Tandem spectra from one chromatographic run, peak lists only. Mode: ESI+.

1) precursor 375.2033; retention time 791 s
# m/z int
95.049 100.0
201.124 55.4
315.194 37.6
67.057 24.9
302.190 24.7
83.051 23.2
191.140 22.0
199.151 16.7
95.087 16.2
147.115 15.5

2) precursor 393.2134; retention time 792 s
# m/z int
376.261 100.0
191.142 65.3
201.128 54.2
219.136 50.4
95.049 34.7
297.177 33.2
133.101 25.9
377.264 25.5
175.149 23.0
95.081 17.3

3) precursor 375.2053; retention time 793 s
# m/z int
95.050 100.0
201.128 55.8
83.048 48.9
191.144 33.2
67.053 23.7
315.197 21.3
119.087 15.2
113.096 13.5
316.209 12.5
175.146 12.2

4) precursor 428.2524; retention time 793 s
# m/z int
201.126 100.0
297.174 71.1
191.142 71.1
95.048 66.8
113.096 58.5
315.193 55.9
219.137 47.4
375.213 38.4
237.148 29.8
298.179 28.5

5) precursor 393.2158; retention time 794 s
# m/z int
376.258 100.0
191.144 84.2
219.138 75.2
95.050 69.7
297.172 64.5
201.128 53.3
133.101 43.1
377.256 25.4
175.151 22.0
255.163 21.3

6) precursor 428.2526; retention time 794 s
# m/z int
201.128 100.0
297.174 96.7
191.144 85.8
95.050 55.8
315.195 54.4
113.096 53.7
219.136 52.2
375.215 50.1
237.146 37.0
255.158 34.4

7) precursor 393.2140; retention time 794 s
# m/z int
191.143 100.0
219.138 94.9
376.259 92.7
297.168 66.1
95.051 58.9
201.127 54.9
175.149 44.1
133.098 32.9
251.163 24.7
377.263 24.0

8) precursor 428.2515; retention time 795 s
# m/z int
201.127 100.0
297.174 76.7
95.049 75.0
191.143 70.6
113.096 62.0
219.138 61.9
375.214 54.2
315.195 51.4
237.146 48.3
255.159 28.0

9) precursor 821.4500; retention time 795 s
# m/z int
375.218 100.0
393.224 52.1
297.179 43.8
315.192 38.4
113.097 30.4
309.175 25.6
376.217 24.9
333.203 14.6
175.145 13.0
298.177 12.6

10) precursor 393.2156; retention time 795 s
# m/z int
376.259 100.0
191.141 78.6
219.135 67.3
95.049 58.8
201.127 55.3
297.171 54.2
377.261 46.7
133.100 38.7
175.148 36.5
119.085 34.2

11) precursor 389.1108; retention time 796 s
# m/z int
374.101 100.0
331.081 92.7
359.076 90.8
356.091 88.4
373.086 72.5
357.103 66.7
325.074 34.3
332.080 33.8
343.083 28.0
314.099 25.1

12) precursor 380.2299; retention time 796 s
# m/z int
285.184 100.0
257.191 94.2
303.196 77.0
239.180 31.3
286.188 27.5
258.193 20.6
304.195 20.4
317.207 18.8
267.175 17.2
131.086 14.8

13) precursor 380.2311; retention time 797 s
# m/z int
303.194 100.0
285.184 94.6
257.190 79.2
239.181 38.4
304.197 26.9
286.189 18.7
267.174 14.7
229.193 14.1
233.119 13.8
258.191 12.9

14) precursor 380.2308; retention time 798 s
# m/z int
285.184 100.0
303.195 87.6
257.189 80.8
239.178 34.7
286.186 17.9
304.199 17.7
258.194 16.9
229.197 13.1
233.117 10.4
267.179 9.6

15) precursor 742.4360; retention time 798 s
# m/z int
380.243 100.0
363.216 97.9
381.246 21.1
364.219 18.2
349.206 3.9
303.195 2.8
365.219 2.7
345.204 2.5
331.192 2.5
382.250 2.5

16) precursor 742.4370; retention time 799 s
# m/z int
380.242 100.0
363.215 95.1
364.219 21.2
381.245 20.1
349.201 3.6
331.190 3.2
365.222 3.2
303.194 2.9
382.253 2.6
345.203 2.1

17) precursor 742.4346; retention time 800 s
# m/z int
380.243 100.0
363.216 99.9
381.245 22.5
364.219 20.9
349.199 3.9
382.251 3.5
365.222 3.3
345.207 2.8
303.195 2.5
331.187 2.2

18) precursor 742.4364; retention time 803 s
# m/z int
380.242 100.0
363.216 97.3
364.220 20.7
381.246 20.3
349.201 4.8
345.206 3.5
361.198 3.3
382.242 2.9
331.186 2.6
303.198 2.5

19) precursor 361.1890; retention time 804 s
# m/z int
285.184 100.0
257.188 99.3
303.196 59.5
239.178 57.2
233.117 30.9
267.173 20.8
229.193 20.6
159.116 16.5
187.114 16.2
131.086 15.4

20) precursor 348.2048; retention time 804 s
# m/z int
145.100 100.0
285.184 69.7
173.131 44.6
131.083 41.8
197.132 34.4
267.178 33.6
249.164 28.7
105.070 22.6
286.188 21.4
175.148 20.0

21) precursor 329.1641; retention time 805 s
# m/z int
145.100 100.0
173.130 74.3
131.083 68.9
159.115 47.6
187.115 38.6
285.187 29.0
185.134 25.7
105.069 23.8
267.177 21.2
117.069 20.9

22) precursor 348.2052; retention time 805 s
# m/z int
145.101 100.0
285.186 76.6
267.174 51.8
173.132 47.9
131.086 43.5
105.069 35.7
197.130 30.8
175.148 24.9
133.100 23.6
249.173 18.5

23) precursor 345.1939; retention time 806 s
# m/z int
173.132 100.0
131.086 52.3
145.102 47.9
117.069 34.0
267.176 29.6
285.184 23.0
119.085 17.5
219.135 15.2
105.069 14.9
163.074 12.5

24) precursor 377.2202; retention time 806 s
# m/z int
173.133 100.0
285.187 77.1
271.205 75.7
219.136 75.3
303.193 74.7
233.117 45.7
267.171 42.8
239.180 41.5
257.191 40.6
299.201 37.7

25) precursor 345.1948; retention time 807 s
# m/z int
173.132 100.0
131.086 74.0
145.100 45.0
117.070 36.4
267.177 22.4
174.136 21.5
285.184 18.9
219.136 18.0
105.069 17.9
119.085 16.7

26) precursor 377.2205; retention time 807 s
# m/z int
173.134 100.0
219.138 74.7
271.207 70.5
285.183 66.7
257.185 59.6
303.196 57.1
299.202 50.2
317.211 45.4
295.170 42.7
131.086 39.0

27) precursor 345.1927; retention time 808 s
# m/z int
173.133 100.0
131.085 83.6
145.101 50.0
117.069 33.0
267.172 25.9
219.135 24.3
119.084 17.9
93.069 14.8
105.069 14.2
107.085 14.1

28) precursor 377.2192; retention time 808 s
# m/z int
173.132 100.0
219.138 81.7
285.184 59.5
271.209 56.5
303.197 52.8
131.084 46.6
267.172 42.1
145.099 37.7
257.186 37.5
239.176 30.2

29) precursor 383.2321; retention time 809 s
# m/z int
287.198 100.0
347.220 76.0
305.210 68.6
315.200 52.6
269.190 43.8
301.216 38.5
125.061 37.3
348.229 33.8
297.184 27.2
319.231 27.2

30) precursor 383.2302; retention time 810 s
# m/z int
287.200 100.0
347.221 84.0
305.211 81.0
125.060 66.9
315.196 56.5
277.211 32.0
301.218 29.9
269.190 28.4
273.184 27.7
306.216 24.3

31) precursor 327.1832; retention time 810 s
# m/z int
121.101 100.0
296.065 83.2
131.085 80.9
149.097 77.5
121.064 54.5
105.069 48.9
93.071 45.4
314.081 44.2
268.071 31.5
267.167 18.0

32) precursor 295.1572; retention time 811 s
# m/z int
149.096 100.0
131.085 96.2
93.070 68.7
121.065 67.6
121.101 52.8
105.070 41.5
107.084 32.8
79.054 24.0
91.055 19.4
119.086 18.3

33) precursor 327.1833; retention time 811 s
# m/z int
296.065 100.0
121.100 66.4
149.097 62.4
314.076 54.0
131.086 51.2
93.069 45.7
268.074 32.8
121.064 30.2
105.070 18.3
107.086 16.9

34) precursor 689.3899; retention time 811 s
# m/z int
295.169 100.0
327.196 29.4
296.173 19.5
267.172 11.5
131.084 8.1
299.198 7.3
345.203 7.1
328.205 7.0
313.177 6.3
149.095 5.4

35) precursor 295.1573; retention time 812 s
# m/z int
149.096 100.0
131.086 74.4
93.069 47.2
121.064 47.1
121.102 44.8
107.083 32.7
105.070 23.6
91.053 19.8
79.056 19.5
150.098 14.6

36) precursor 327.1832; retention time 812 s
# m/z int
296.068 100.0
314.078 69.7
268.074 67.2
121.099 67.1
149.094 47.3
131.085 43.5
93.069 26.9
121.063 25.5
105.069 23.4
173.097 9.7

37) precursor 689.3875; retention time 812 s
# m/z int
295.168 100.0
327.196 27.5
296.169 17.4
299.198 9.1
345.196 7.8
328.200 7.4
267.170 7.2
313.174 7.0
131.088 6.6
239.181 5.7

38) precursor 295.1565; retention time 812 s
# m/z int
149.097 100.0
131.085 93.0
121.064 67.6
121.101 59.0
93.070 50.8
105.071 40.6
107.085 27.7
79.054 23.3
91.054 19.4
150.098 18.5

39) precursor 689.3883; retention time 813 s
# m/z int
295.169 100.0
327.194 33.6
296.175 28.7
267.176 12.5
299.197 12.2
131.083 10.5
328.197 8.5
345.218 5.7
121.063 5.3
277.159 4.4

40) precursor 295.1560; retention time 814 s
# m/z int
149.094 100.0
131.084 62.0
93.070 43.3
121.064 41.0
105.070 32.9
121.104 26.8
107.085 20.4
79.054 20.2
171.116 19.3
91.052 13.1

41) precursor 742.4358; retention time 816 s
# m/z int
380.242 100.0
345.205 85.3
219.138 38.4
381.248 28.5
346.210 21.1
362.226 16.8
313.180 15.0
363.219 12.0
327.198 6.8
220.140 6.1

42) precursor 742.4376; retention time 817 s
# m/z int
380.241 100.0
345.205 92.2
219.138 43.3
381.246 18.9
346.206 15.5
362.236 13.6
363.226 13.6
313.180 12.9
220.141 6.7
382.249 5.1

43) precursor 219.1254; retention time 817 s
# m/z int
131.085 100.0
145.101 40.5
117.069 31.4
119.084 22.8
173.135 18.9
132.087 12.8
105.068 9.9
91.053 8.4
158.110 7.6
146.102 7.1

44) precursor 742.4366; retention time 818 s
# m/z int
380.241 100.0
345.205 82.5
219.139 42.3
381.246 20.7
346.207 19.2
363.214 16.0
362.234 11.9
313.183 10.1
220.136 6.5
331.189 6.3

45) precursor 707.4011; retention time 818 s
# m/z int
219.136 100.0
345.203 95.6
313.172 47.9
327.194 34.4
346.209 20.2
299.196 18.2
267.173 17.3
295.165 15.7
314.188 14.6
173.131 13.6

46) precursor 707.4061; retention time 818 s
# m/z int
345.207 100.0
219.138 99.5
313.182 56.7
327.189 28.8
220.149 21.8
346.210 21.6
295.173 20.9
267.181 18.1
314.195 16.7
299.201 14.6

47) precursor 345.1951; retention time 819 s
# m/z int
173.132 100.0
131.085 83.7
145.102 47.0
117.070 36.4
267.172 25.7
119.085 22.3
107.085 20.1
105.070 17.9
219.136 17.8
93.070 16.6

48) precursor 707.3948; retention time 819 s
# m/z int
219.140 100.0
345.204 97.8
313.181 41.7
346.211 23.3
299.204 23.0
327.199 18.9
295.175 17.7
173.136 16.0
267.174 13.4
220.141 12.1

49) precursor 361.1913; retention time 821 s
# m/z int
173.133 100.0
131.083 58.5
145.100 42.1
285.186 39.6
267.176 37.7
239.179 37.0
219.144 32.3
81.070 23.2
257.193 21.9
161.094 21.2

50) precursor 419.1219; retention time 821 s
# m/z int
404.099 100.0
389.086 95.7
386.088 66.8
386.158 66.8
390.083 58.9
371.085 56.4
403.100 48.5
387.138 39.9
359.099 36.8
361.095 36.8

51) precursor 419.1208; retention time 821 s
# m/z int
389.083 100.0
386.102 85.8
404.109 54.4
390.090 43.4
358.101 41.4
373.144 35.6
372.103 33.3
361.092 32.7
403.115 32.4
357.231 29.1

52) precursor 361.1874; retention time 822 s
# m/z int
173.131 100.0
131.085 49.0
285.184 34.6
219.135 30.5
117.069 25.7
239.180 24.8
267.176 21.7
257.190 21.3
119.085 17.2
107.048 16.7

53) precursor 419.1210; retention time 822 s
# m/z int
389.087 100.0
404.110 93.1
386.098 71.4
361.093 41.0
405.115 34.7
358.102 33.1
373.087 33.1
371.078 28.5
403.103 27.2
387.099 22.2

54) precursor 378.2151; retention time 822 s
# m/z int
173.132 100.0
219.139 78.0
285.183 57.0
267.177 45.7
147.078 34.9
299.194 34.7
131.086 34.6
145.100 31.7
117.069 31.1
257.186 30.8

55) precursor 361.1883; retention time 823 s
# m/z int
173.132 100.0
131.085 39.5
145.101 24.6
219.137 24.0
117.070 23.8
285.182 19.2
174.137 16.2
267.176 14.5
239.175 12.1
119.086 10.0

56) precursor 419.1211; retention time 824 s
# m/z int
389.084 100.0
404.109 90.9
386.099 76.1
361.093 45.3
403.100 36.9
358.103 30.1
405.113 26.9
371.072 26.4
387.108 23.5
390.086 22.9

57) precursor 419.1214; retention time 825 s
# m/z int
389.086 100.0
404.109 88.0
386.099 65.1
361.088 41.3
403.106 30.5
373.088 26.6
371.073 25.8
358.105 22.9
405.111 18.3
390.094 17.4

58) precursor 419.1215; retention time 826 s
# m/z int
389.087 100.0
404.107 74.2
386.099 62.8
361.090 39.8
403.098 31.8
373.088 25.2
390.088 22.1
371.075 21.0
387.102 17.9
405.114 17.1

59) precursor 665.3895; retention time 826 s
# m/z int
315.193 100.0
316.194 31.5
333.209 17.6
219.143 9.5
175.149 8.0
317.238 7.2
287.207 7.0
151.114 6.1
176.161 5.8
334.210 5.3

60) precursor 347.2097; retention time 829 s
# m/z int
131.084 100.0
269.189 55.0
151.110 51.0
105.070 42.8
119.086 36.7
123.117 22.4
145.102 19.7
95.086 16.2
157.100 15.1
159.116 15.0

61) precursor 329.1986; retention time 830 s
# m/z int
105.069 100.0
131.086 91.2
269.187 81.5
151.112 55.3
123.116 47.8
119.082 27.8
119.048 27.7
81.070 26.2
95.086 25.6
121.066 22.8

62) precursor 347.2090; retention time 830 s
# m/z int
131.085 100.0
269.189 61.6
105.069 59.1
151.112 59.0
119.085 27.1
149.132 20.8
123.117 19.1
159.116 18.5
145.102 18.0
251.177 16.6

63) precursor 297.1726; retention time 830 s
# m/z int
131.085 100.0
151.112 71.7
81.070 60.5
107.085 49.0
105.069 42.7
133.101 40.4
93.070 34.4
123.117 28.3
109.099 21.3
171.114 17.9

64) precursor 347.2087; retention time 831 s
# m/z int
131.085 100.0
269.189 63.3
151.111 56.9
105.070 50.3
119.086 37.2
145.101 23.2
149.133 22.2
123.117 19.9
251.178 16.6
171.117 15.6

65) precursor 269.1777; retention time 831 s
# m/z int
105.069 100.0
81.069 40.6
123.116 27.1
131.085 15.4
151.111 15.2
133.101 12.0
93.069 11.4
109.102 11.2
157.097 10.7
106.073 10.6

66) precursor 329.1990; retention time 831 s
# m/z int
105.070 100.0
131.085 88.6
269.190 79.9
151.113 66.7
123.116 38.6
149.132 38.6
119.049 32.7
119.085 28.6
95.085 27.2
81.070 25.7

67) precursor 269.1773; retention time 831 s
# m/z int
105.070 100.0
81.070 24.2
123.115 24.0
151.110 20.2
131.085 14.5
93.071 10.2
109.100 8.9
107.086 8.3
67.054 7.8
143.088 7.8

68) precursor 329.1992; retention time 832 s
# m/z int
105.070 100.0
131.085 97.5
269.189 87.2
151.112 71.3
123.116 47.0
149.132 37.0
119.086 29.9
81.070 29.4
119.049 28.5
251.179 23.9

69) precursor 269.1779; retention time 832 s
# m/z int
105.069 100.0
81.069 20.6
131.086 19.0
123.117 17.5
151.113 17.1
107.084 14.4
93.068 10.8
106.072 8.3
67.053 7.9
79.053 7.9

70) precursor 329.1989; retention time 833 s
# m/z int
131.085 100.0
105.070 93.9
269.190 86.6
151.112 71.7
123.117 44.5
149.132 37.0
119.086 26.1
81.069 25.2
93.070 23.1
251.178 22.1

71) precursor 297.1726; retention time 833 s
# m/z int
131.085 100.0
151.112 78.9
105.070 41.3
93.069 41.0
81.071 40.3
107.087 29.7
123.117 21.9
133.102 18.1
171.117 17.9
109.101 17.3

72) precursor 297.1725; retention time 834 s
# m/z int
131.085 100.0
151.112 91.7
81.069 52.7
105.070 47.3
93.069 40.4
107.085 33.2
133.101 27.1
109.102 19.4
123.117 19.3
171.116 18.0

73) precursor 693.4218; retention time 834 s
# m/z int
329.210 100.0
297.181 88.6
269.189 40.9
330.215 34.0
149.135 16.0
298.187 12.3
347.223 11.9
219.136 7.8
301.215 6.5
270.184 5.2

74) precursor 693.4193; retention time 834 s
# m/z int
297.184 100.0
329.212 100.0
269.190 32.4
330.214 24.0
347.222 16.1
298.189 15.2
301.210 11.8
149.133 8.4
201.090 7.4
270.195 7.3

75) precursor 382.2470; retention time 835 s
# m/z int
269.190 100.0
297.184 58.9
131.085 32.3
149.133 30.1
151.111 23.1
270.194 15.9
298.188 15.0
119.086 14.5
105.070 13.9
251.178 11.6

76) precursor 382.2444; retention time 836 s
# m/z int
269.190 100.0
297.184 58.7
131.086 27.2
149.133 25.6
151.112 22.5
270.194 19.2
105.069 19.0
119.085 14.3
329.212 13.8
298.188 13.4

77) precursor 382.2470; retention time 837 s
# m/z int
269.189 100.0
297.184 52.1
131.085 37.6
151.110 26.2
149.131 25.1
270.194 18.7
119.086 17.8
105.069 15.1
145.101 14.6
251.174 13.8

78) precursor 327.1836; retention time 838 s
# m/z int
131.085 100.0
105.070 83.3
269.190 77.8
151.112 57.3
119.086 34.1
123.117 33.6
119.049 30.3
93.068 28.3
149.133 22.6
159.116 20.9

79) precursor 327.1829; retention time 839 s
# m/z int
131.087 100.0
105.071 86.6
269.188 84.0
151.111 53.8
119.084 38.2
123.119 32.4
251.183 25.0
95.086 20.7
109.100 17.1
149.129 16.7

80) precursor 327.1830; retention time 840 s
# m/z int
105.069 100.0
131.084 81.8
269.187 43.3
123.115 39.2
119.084 35.7
151.112 34.7
149.128 30.1
121.100 21.0
93.067 20.4
81.070 20.2

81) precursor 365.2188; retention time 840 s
# m/z int
269.187 100.0
301.215 97.9
287.199 96.1
145.101 51.4
259.202 45.9
241.193 44.8
133.101 40.8
319.225 40.8
251.177 33.5
171.116 32.5

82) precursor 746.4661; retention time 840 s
# m/z int
347.221 100.0
365.232 75.0
382.257 65.4
329.207 42.7
345.199 26.1
348.223 23.6
364.248 16.5
366.235 15.2
383.263 13.2
330.206 11.2

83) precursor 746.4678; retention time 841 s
# m/z int
347.219 100.0
365.232 92.8
382.259 62.3
329.211 28.2
348.225 25.7
383.260 23.5
366.237 23.1
319.224 12.3
345.209 12.3
364.248 10.3

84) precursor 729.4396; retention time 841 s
# m/z int
347.217 100.0
365.228 100.0
319.223 38.4
301.216 28.0
366.239 25.1
348.228 23.8
287.202 13.9
333.200 10.9
315.196 9.8
329.223 6.8

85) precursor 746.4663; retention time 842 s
# m/z int
365.231 100.0
347.220 85.5
382.255 60.7
366.235 22.5
329.212 17.2
348.221 14.5
383.261 13.2
345.202 7.2
301.217 7.1
319.225 5.9

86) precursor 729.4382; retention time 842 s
# m/z int
365.232 100.0
347.221 86.0
366.234 27.2
319.225 22.8
348.219 21.3
301.219 20.1
287.200 9.3
329.204 8.0
333.208 6.7
351.209 5.7

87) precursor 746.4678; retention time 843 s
# m/z int
365.231 100.0
347.222 75.0
382.258 57.0
366.233 26.2
348.224 16.1
329.206 13.4
383.259 13.1
319.225 8.1
364.241 7.2
301.216 7.0

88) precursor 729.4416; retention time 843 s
# m/z int
365.230 100.0
347.220 68.3
319.223 23.0
301.216 20.0
366.234 18.4
348.224 16.0
287.200 14.8
333.202 11.3
302.214 6.3
288.208 5.9

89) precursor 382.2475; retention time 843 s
# m/z int
287.202 100.0
301.216 68.8
269.192 58.7
259.206 27.1
319.226 26.7
145.101 24.6
288.200 18.8
131.086 17.8
297.185 17.8
302.220 14.0

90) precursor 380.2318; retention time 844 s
# m/z int
287.198 100.0
269.188 75.7
301.214 55.9
145.101 29.8
259.205 28.7
131.085 20.2
161.098 20.0
297.181 19.8
319.230 18.6
189.125 16.3

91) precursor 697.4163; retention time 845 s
# m/z int
365.230 100.0
347.221 59.8
315.193 57.0
333.200 27.4
301.217 27.0
319.222 24.4
366.236 22.3
287.200 19.2
316.196 18.1
219.136 9.1

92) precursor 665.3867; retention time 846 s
# m/z int
315.194 100.0
333.203 25.9
316.198 22.4
219.138 18.0
287.200 14.6
175.148 6.9
334.210 6.7
220.140 2.9
288.206 2.8
317.202 2.7

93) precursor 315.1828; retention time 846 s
# m/z int
173.131 100.0
131.087 97.4
133.100 68.0
145.101 61.7
119.085 47.9
105.069 42.0
117.069 38.5
95.081 33.0
159.118 25.1
91.056 23.9

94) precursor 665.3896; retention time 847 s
# m/z int
315.193 100.0
333.205 34.0
316.197 23.5
219.138 16.1
287.200 13.9
334.207 7.9
175.146 6.2
317.203 4.6
288.198 2.7
220.140 2.6

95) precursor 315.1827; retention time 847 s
# m/z int
131.085 100.0
173.132 93.5
145.098 53.5
133.102 44.5
117.069 39.8
187.147 38.6
105.070 34.2
119.086 33.2
95.085 29.4
93.070 24.9

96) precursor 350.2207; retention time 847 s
# m/z int
287.199 100.0
219.137 77.5
175.147 62.2
173.133 42.2
133.102 42.1
315.193 34.6
145.099 26.7
119.084 20.8
213.165 20.6
95.088 18.3

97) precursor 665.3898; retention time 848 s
# m/z int
315.195 100.0
333.206 28.4
316.197 20.9
287.199 15.0
219.136 13.9
175.147 6.5
334.209 5.8
288.204 2.8
220.141 2.4
317.198 2.1

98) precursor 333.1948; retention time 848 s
# m/z int
173.132 100.0
133.101 98.3
131.085 66.7
145.101 44.9
175.150 42.4
105.067 38.6
219.137 38.4
287.198 37.4
95.085 34.3
187.148 33.7

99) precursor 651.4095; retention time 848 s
# m/z int
315.194 100.0
333.206 32.8
301.215 24.7
316.197 17.9
219.137 16.6
287.202 14.1
302.220 7.1
187.149 6.7
334.202 6.7
220.139 4.6

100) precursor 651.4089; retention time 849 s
# m/z int
315.195 100.0
333.203 31.3
301.222 23.0
316.198 20.6
287.204 18.6
219.138 11.9
334.195 6.9
302.220 5.7
187.149 5.3
175.155 5.1

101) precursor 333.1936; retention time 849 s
# m/z int
173.133 100.0
133.101 84.1
287.200 62.1
219.137 47.9
145.101 47.8
131.085 47.4
95.084 40.9
105.069 39.6
119.085 36.8
159.115 32.2

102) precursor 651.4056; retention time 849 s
# m/z int
315.194 100.0
333.208 26.0
316.198 23.1
301.219 18.9
219.138 9.9
287.203 8.5
302.213 5.7
175.147 4.8
219.177 4.4
303.199 4.3

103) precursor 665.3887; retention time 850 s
# m/z int
315.194 100.0
333.204 30.1
316.197 21.0
219.137 13.8
287.200 11.6
334.207 5.8
175.149 4.9
317.207 3.3
288.203 2.7
220.145 2.5

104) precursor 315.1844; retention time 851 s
# m/z int
131.084 100.0
173.133 63.7
133.103 48.9
145.102 38.6
105.070 37.0
187.148 36.1
117.069 35.9
119.086 32.0
107.085 24.5
159.115 22.5

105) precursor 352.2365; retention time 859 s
# m/z int
289.213 100.0
133.101 52.8
290.221 21.8
147.117 21.3
145.102 18.3
119.086 15.0
105.066 14.0
253.190 11.9
97.099 10.3
81.069 9.4

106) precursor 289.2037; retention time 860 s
# m/z int
133.099 100.0
105.069 78.4
119.087 51.6
147.118 45.7
91.054 30.8
95.084 28.3
145.102 28.2
131.085 27.1
69.068 26.0
97.101 24.7

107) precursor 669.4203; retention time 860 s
# m/z int
317.210 100.0
289.215 34.7
335.220 23.9
318.212 22.3
336.221 5.6
290.219 4.9
271.206 3.2
319.215 3.0

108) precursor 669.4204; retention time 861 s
# m/z int
317.210 100.0
289.216 31.8
318.213 23.0
335.220 22.6
290.222 6.2
336.224 4.7
271.203 3.9
319.220 2.6
133.100 2.1

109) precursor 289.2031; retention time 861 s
# m/z int
133.100 100.0
105.070 67.6
119.086 61.5
147.117 36.1
145.099 29.5
93.071 27.0
95.085 26.8
91.056 26.2
97.099 25.7
79.054 21.4

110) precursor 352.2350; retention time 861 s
# m/z int
289.215 100.0
133.101 51.2
290.221 17.5
145.102 17.1
147.117 15.8
271.206 14.0
119.086 13.5
134.106 11.4
97.100 9.4
131.085 8.2

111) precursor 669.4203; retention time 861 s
# m/z int
317.210 100.0
289.216 29.9
318.214 23.7
335.221 21.7
290.220 5.5
336.222 5.2
271.205 4.9
319.217 2.2

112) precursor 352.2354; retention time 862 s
# m/z int
289.215 100.0
133.101 47.4
290.217 23.4
147.116 15.7
271.205 15.2
145.103 12.7
105.070 9.9
97.102 8.6
119.085 7.5
317.208 6.5

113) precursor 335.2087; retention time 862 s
# m/z int
133.101 100.0
289.215 47.0
147.118 25.9
145.101 23.1
105.069 20.8
119.086 18.6
97.101 18.3
134.104 14.7
95.085 10.4
290.218 10.2

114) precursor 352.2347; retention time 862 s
# m/z int
289.214 100.0
133.101 51.3
290.217 17.1
145.101 14.7
271.205 13.5
147.118 11.5
134.103 10.1
105.069 9.1
97.099 9.1
119.085 8.8

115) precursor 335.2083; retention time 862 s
# m/z int
133.101 100.0
289.215 47.1
147.116 29.9
105.069 26.4
145.100 26.3
119.085 24.7
97.101 12.2
134.105 9.7
290.222 9.7
159.115 8.3

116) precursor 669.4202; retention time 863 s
# m/z int
317.210 100.0
289.215 31.2
335.221 24.4
318.214 24.2
290.218 6.5
336.225 5.2
271.208 3.2
315.193 2.8
319.219 2.2

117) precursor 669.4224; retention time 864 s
# m/z int
317.210 100.0
289.216 29.2
318.213 22.9
335.221 21.1
290.218 6.9
336.225 4.8
271.204 4.3
315.196 2.4
319.222 2.1

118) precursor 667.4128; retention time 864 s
# m/z int
317.210 100.0
289.216 27.5
335.220 20.9
318.214 12.9
315.192 6.9
290.219 4.1
271.203 4.0
336.226 3.1
316.197 2.8
287.199 2.7

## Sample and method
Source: Eremophila simulans
Instrument: micrOTOF-Q II
Study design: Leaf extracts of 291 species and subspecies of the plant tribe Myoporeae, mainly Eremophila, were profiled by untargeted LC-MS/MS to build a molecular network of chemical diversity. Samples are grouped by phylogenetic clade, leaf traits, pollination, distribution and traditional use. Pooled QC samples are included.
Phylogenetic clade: h12
Setting: eremean
Material: leaf extract
Title: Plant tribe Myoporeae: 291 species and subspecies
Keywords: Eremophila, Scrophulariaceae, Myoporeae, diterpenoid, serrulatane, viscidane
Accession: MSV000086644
